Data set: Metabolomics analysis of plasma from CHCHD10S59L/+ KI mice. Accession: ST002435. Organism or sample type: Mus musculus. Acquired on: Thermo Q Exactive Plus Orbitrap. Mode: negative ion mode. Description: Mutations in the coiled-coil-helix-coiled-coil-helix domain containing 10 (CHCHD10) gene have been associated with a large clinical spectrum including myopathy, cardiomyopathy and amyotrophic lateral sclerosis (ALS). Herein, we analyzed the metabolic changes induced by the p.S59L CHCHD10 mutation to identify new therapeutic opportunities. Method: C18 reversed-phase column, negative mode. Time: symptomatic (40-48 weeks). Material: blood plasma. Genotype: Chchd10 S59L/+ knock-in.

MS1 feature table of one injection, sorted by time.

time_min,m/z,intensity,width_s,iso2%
9.52,207.043,1.8e5,4,-
9.52,189.931,5.5e4,23,-
9.53,281.952,6.3e4,14,-
9.53,209.040,5.7e4,4,-
9.54,92.928,9.1e4,5,-
9.54,439.889,7.2e4,42,-
9.54,176.952,6.2e4,45,-
9.54,196.022,5.6e4,69,-
9.54,207.967,1.2e5,28,-
9.55,371.901,1.8e5,44,-
9.55,357.922,6.0e4,29,-
9.56,193.050,1.3e5,9,-
9.56,149.060,7.4e4,5,-
9.56,433.874,5.8e4,32,-
9.57,225.113,2.0e5,4,-
9.57,372.902,1.2e5,38,-
9.57,333.136,6.0e4,9,-
9.57,311.112,2.6e5,4,-
9.57,126.904,1.3e5,47,-
9.57,379.099,7.3e4,3,-
9.57,146.923,7.0e4,2,-
9.57,304.914,2.6e5,44,-
9.57,361.151,2.4e5,5,-
9.57,226.966,1.5e5,43,-
9.58,92.928,8.3e4,3,-
9.58,168.102,8.2e4,4,-
9.58,383.133,6.1e4,5,-
9.58,322.887,5.6e4,29,-
9.58,299.919,9.5e4,12,-
9.58,203.128,9.0e4,6,-
9.58,258.916,7.1e4,44,-
9.59,245.103,1.9e5,4,-
9.59,260.917,9.9e4,45,-
9.59,194.924,1.0e5,47,-
9.59,440.890,1.0e5,28,-
9.60,384.936,2.0e5,28,-
9.60,215.959,9.2e4,9,-
9.60,161.947,5.8e4,26,-
9.60,115.932,8.8e4,3,-
9.60,112.996,6.8e4,2,-
9.60,116.940,6.0e4,3,-
9.60,162.982,5.3e4,7,-
9.60,260.902,5.3e4,15,-
9.61,114.989,1.1e5,40,-
9.61,508.877,5.6e4,17,-
9.61,330.900,5.4e4,42,-
9.61,265.106,8.4e4,5,-
9.61,294.954,7.9e4,19,-
9.61,368.890,6.5e4,28,-
9.61,263.150,6.1e4,7,-
9.61,514.894,9.8e4,22,-
9.61,146.997,6.3e4,9,-
9.61,102.948,5.6e4,27,-
9.61,342.873,5.4e4,10,-
9.62,446.906,1.5e5,25,-
9.62,146.923,7.1e4,3,-
9.62,229.144,6.5e4,3,-
9.62,288.937,5.6e4,6,-
9.63,287.151,9.0e4,6,-
9.63,297.901,6.7e4,40,-
9.63,184.915,2.4e5,46,-
9.63,104.953,2.2e5,13,-
9.63,299.150,6.0e4,7,-
9.64,365.887,1.5e5,44,-
9.64,238.932,1.2e5,31,-
9.64,452.923,1.0e5,21,-
9.64,92.928,9.9e4,3,-
9.64,132.981,9.3e4,29,-
9.64,396.891,7.5e4,14,-
9.64,336.856,6.9e4,16,-
9.64,394.892,8.2e4,20,-
9.64,146.922,6.7e4,2,-
9.65,256.156,2.1e5,4,-
9.65,245.140,1.0e5,4,-
9.65,198.931,1.1e5,17,-
9.65,272.151,9.0e4,3,-
9.66,328.904,1.2e5,41,-
9.66,353.161,1.1e5,3,-
9.66,436.209,8.6e4,3,-
9.66,134.046,6.9e4,49,-
9.67,140.985,8.6e4,8,-
9.68,239.060,1.6e5,6,-
9.68,543.001,7.6e4,1,-
9.68,302.161,7.3e4,2,-
9.68,329.009,6.1e4,1,-
9.68,133.923,7.8e4,33,-
9.69,357.011,1.8e5,6,-
9.69,335.026,1.7e5,6,-
9.69,291.019,1.5e5,5,-
9.69,99.007,1.1e5,9,-
9.69,497.104,1.1e5,5,-
9.69,159.029,1.1e5,209,-
9.69,243.087,8.5e4,2,-
9.69,186.766,7.0e4,2,-
9.69,123.080,2.8e5,3,-
9.69,645.219,2.2e5,3,-
9.69,383.170,9.0e4,2,-
9.69,95.049,8.8e4,5,-
9.69,110.975,7.5e4,25,-
9.69,400.008,2.7e5,6,-
